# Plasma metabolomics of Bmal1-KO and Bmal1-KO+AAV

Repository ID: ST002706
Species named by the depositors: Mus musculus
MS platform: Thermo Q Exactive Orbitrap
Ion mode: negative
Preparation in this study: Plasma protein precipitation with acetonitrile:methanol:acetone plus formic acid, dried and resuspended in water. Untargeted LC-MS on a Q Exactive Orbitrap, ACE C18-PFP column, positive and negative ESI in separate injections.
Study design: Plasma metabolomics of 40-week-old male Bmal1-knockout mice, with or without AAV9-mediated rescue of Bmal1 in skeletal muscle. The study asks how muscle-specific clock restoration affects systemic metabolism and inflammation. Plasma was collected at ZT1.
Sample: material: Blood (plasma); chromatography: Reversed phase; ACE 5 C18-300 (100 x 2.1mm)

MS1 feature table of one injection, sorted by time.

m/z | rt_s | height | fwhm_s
256.953 | 441 | 1.0e5 | 3
392.047 | 442 | 6.5e5 | 3
79.956 | 442 | 4.3e5 | 3
252.948 | 442 | 2.7e5 | 3
224.054 | 442 | 1.5e5 | 3
173.227 | 442 | 1.5e5 | 4
436.958 | 442 | 1.1e5 | 3
370.968 | 442 | 3.2e5 | 4
87.008 | 442 | 3.8e5 | 134
302.949 | 442 | 2.3e5 | 5
285.004 | 443 | 1.8e5 | 8
308.965 | 443 | 5.1e5 | 6
194.045 | 443 | 4.6e5 | 2
329.030 | 443 | 1.1e5 | 2
88.987 | 443 | 3.7e5 | 1
88.003 | 443 | 1.3e5 | 1
84.008 | 443 | 1.2e5 | 12
88.003 | 444 | 1.2e5 | 21
257.968 | 444 | 1.1e5 | 8
210.040 | 444 | 1.2e5 | 2
304.013 | 444 | 1.0e5 | 3
189.076 | 445 | 2.5e5 | 2
219.087 | 445 | 1.9e5 | 3
277.119 | 445 | 7.4e5 | 2
313.056 | 445 | 5.1e5 | 2
216.981 | 445 | 4.1e5 | 3
157.050 | 446 | 1.2e5 | 3
90.027 | 446 | 1.0e5 | 3
190.928 | 447 | 5.0e5 | 2
146.938 | 447 | 4.5e5 | 2
102.956 | 447 | 2.7e5 | 13
160.842 | 447 | 2.6e5 | 1
180.899 | 447 | 1.6e5 | 1
104.953 | 447 | 1.1e5 | 10
132.868 | 447 | 1.1e5 | 22
128.959 | 447 | 1.0e5 | 15
324.072 | 448 | 7.1e5 | 2
227.997 | 448 | 5.8e5 | 3
258.041 | 448 | 3.8e5 | 3
221.056 | 448 | 1.8e5 | 2
242.012 | 448 | 6.1e5 | 3
160.842 | 449 | 1.7e5 | 1
162.839 | 449 | 1.5e5 | 1
239.997 | 449 | 7.5e5 | 3
297.072 | 449 | 4.1e5 | 2
319.054 | 449 | 1.8e5 | 2
230.996 | 449 | 1.4e5 | 3
209.093 | 449 | 1.2e5 | 3
153.019 | 449 | 6.9e5 | 3
327.083 | 450 | 1.0e5 | 3
226.069 | 450 | 6.8e5 | 3
143.035 | 451 | 1.9e5 | 3
167.032 | 451 | 1.2e5 | 3
99.045 | 451 | 4.8e5 | 2
331.060 | 451 | 2.8e5 | 2
249.007 | 451 | 2.1e5 | 2
311.074 | 451 | 1.1e5 | 3
251.103 | 451 | 4.9e5 | 2
246.991 | 452 | 8.6e5 | 4
281.111 | 452 | 7.6e5 | 3
128.035 | 452 | 2.2e5 | 3
349.098 | 452 | 1.2e5 | 3
336.072 | 453 | 6.7e5 | 3
228.087 | 453 | 3.3e5 | 3
261.007 | 453 | 2.7e5 | 3
276.054 | 453 | 1.2e5 | 2
162.023 | 453 | 1.2e5 | 3
187.061 | 453 | 1.1e5 | 3
176.002 | 453 | 2.4e5 | 3
148.044 | 454 | 1.8e5 | 3
217.017 | 454 | 1.1e5 | 3
335.134 | 454 | 1.0e5 | 3
260.150 | 454 | 1.3e5 | 2
88.987 | 454 | 2.5e5 | 5
204.981 | 454 | 1.2e5 | 3
157.011 | 455 | 4.3e5 | 13
87.045 | 455 | 1.9e5 | 3
188.092 | 455 | 1.4e5 | 2
144.103 | 455 | 1.2e5 | 3
346.054 | 455 | 1.2e5 | 3
201.038 | 455 | 1.2e5 | 5
155.034 | 456 | 1.3e5 | 3
125.024 | 456 | 6.8e5 | 3
287.149 | 456 | 1.1e5 | 4
88.987 | 456 | 2.2e5 | 2
368.153 | 456 | 1.6e5 | 4
180.030 | 456 | 1.3e5 | 3
274.039 | 457 | 3.7e5 | 3
365.134 | 457 | 3.6e5 | 3
241.026 | 457 | 3.0e5 | 3
241.069 | 457 | 2.3e5 | 5
108.045 | 457 | 1.1e5 | 3
308.077 | 457 | 2.2e5 | 2
241.084 | 457 | 2.5e5 | 3
189.076 | 457 | 2.2e5 | 2
187.014 | 457 | 2.1e5 | 5
281.100 | 458 | 3.3e5 | 3
265.030 | 458 | 2.7e5 | 5
175.061 | 458 | 2.0e5 | 3
258.043 | 458 | 1.4e5 | 2
259.013 | 458 | 1.2e5 | 4
214.033 | 458 | 1.1e5 | 4
309.010 | 458 | 2.0e5 | 2
305.033 | 458 | 2.3e5 | 3
131.059 | 458 | 1.3e5 | 4
320.966 | 459 | 1.7e5 | 3
299.070 | 459 | 1.3e5 | 2
205.108 | 459 | 4.2e5 | 2
88.987 | 459 | 2.1e5 | 3
258.007 | 459 | 1.7e5 | 3
204.030 | 461 | 3.0e5 | 3
409.080 | 461 | 1.4e5 | 3
229.155 | 461 | 1.2e5 | 2
293.063 | 461 | 2.2e5 | 3
333.095 | 461 | 1.1e5 | 2
317.025 | 461 | 3.7e5 | 3
293.078 | 461 | 2.3e5 | 2
163.040 | 461 | 2.2e5 | 3
266.028 | 461 | 2.1e5 | 2
190.054 | 461 | 2.1e5 | 3
135.045 | 461 | 1.5e5 | 3
361.113 | 461 | 1.1e5 | 3
293.124 | 461 | 5.3e5 | 2
239.009 | 461 | 2.7e5 | 3
355.079 | 461 | 1.0e5 | 2
350.976 | 462 | 1.5e5 | 3
173.082 | 462 | 1.2e5 | 4
227.103 | 462 | 1.5e5 | 2
219.027 | 462 | 1.3e5 | 3
195.114 | 463 | 2.3e5 | 2
123.045 | 463 | 1.7e5 | 2
189.113 | 463 | 1.4e5 | 3
171.012 | 463 | 2.2e5 | 3
248.960 | 464 | 1.9e5 | 25
127.022 | 464 | 1.8e5 | 3
411.126 | 464 | 2.0e5 | 2
216.981 | 464 | 1.1e5 | 3
220.064 | 465 | 2.6e5 | 3
291.098 | 465 | 1.1e5 | 2
203.092 | 465 | 1.1e5 | 3
285.134 | 466 | 3.3e5 | 2
252.978 | 466 | 1.7e5 | 3
303.017 | 466 | 1.1e5 | 3
261.049 | 466 | 1.1e5 | 2
251.067 | 467 | 3.9e5 | 2
243.971 | 468 | 4.4e5 | 3
290.063 | 468 | 2.0e5 | 2
215.997 | 468 | 4.6e5 | 3
152.035 | 468 | 3.8e5 | 2
199.059 | 468 | 2.2e5 | 2
342.075 | 468 | 1.9e5 | 2
258.043 | 468 | 2.9e5 | 2
234.080 | 468 | 2.7e5 | 2
227.103 | 468 | 1.3e5 | 3
336.058 | 468 | 1.3e5 | 1
405.074 | 468 | 1.2e5 | 1
307.984 | 468 | 1.1e5 | 1
402.055 | 468 | 1.0e5 | 1
131.994 | 468 | 5.3e5 | 2
264.060 | 468 | 3.8e5 | 4
220.082 | 468 | 3.0e5 | 3
451.166 | 468 | 2.1e5 | 2
282.988 | 468 | 2.1e5 | 2
295.056 | 468 | 1.7e5 | 2
503.179 | 468 | 1.4e5 | 3
187.097 | 468 | 1.3e5 | 4
306.101 | 469 | 4.9e5 | 2
117.019 | 469 | 4.1e5 | 4
338.091 | 469 | 3.2e5 | 2
291.018 | 469 | 1.7e5 | 2
256.080 | 469 | 1.6e5 | 2
229.017 | 469 | 1.5e5 | 1
187.061 | 469 | 1.2e5 | 4
501.163 | 469 | 1.1e5 | 1
436.195 | 469 | 7.9e5 | 3
302.033 | 469 | 1.2e5 | 2
186.077 | 469 | 1.2e5 | 3
175.097 | 469 | 1.2e5 | 2
238.090 | 469 | 1.2e5 | 2
272.059 | 469 | 4.0e5 | 3
75.030 | 469 | 1.5e5 | 1
262.126 | 469 | 1.3e5 | 3
244.074 | 469 | 1.1e5 | 3
252.107 | 469 | 4.4e5 | 3
170.082 | 469 | 1.6e5 | 2
293.124 | 469 | 8.4e5 | 3
214.108 | 469 | 3.9e5 | 2
405.144 | 469 | 1.9e5 | 2
247.028 | 469 | 1.9e5 | 2
145.084 | 469 | 1.6e5 | 3
225.077 | 469 | 1.3e5 | 2
243.123 | 469 | 1.2e5 | 2
142.066 | 470 | 3.1e5 | 2
242.077 | 470 | 3.1e5 | 3
661.263 | 470 | 3.1e5 | 3
74.024 | 470 | 2.0e5 | 2
159.092 | 470 | 1.9e5 | 2
228.087 | 470 | 1.7e5 | 2
162.111 | 470 | 1.4e5 | 2
212.001 | 470 | 1.4e5 | 2
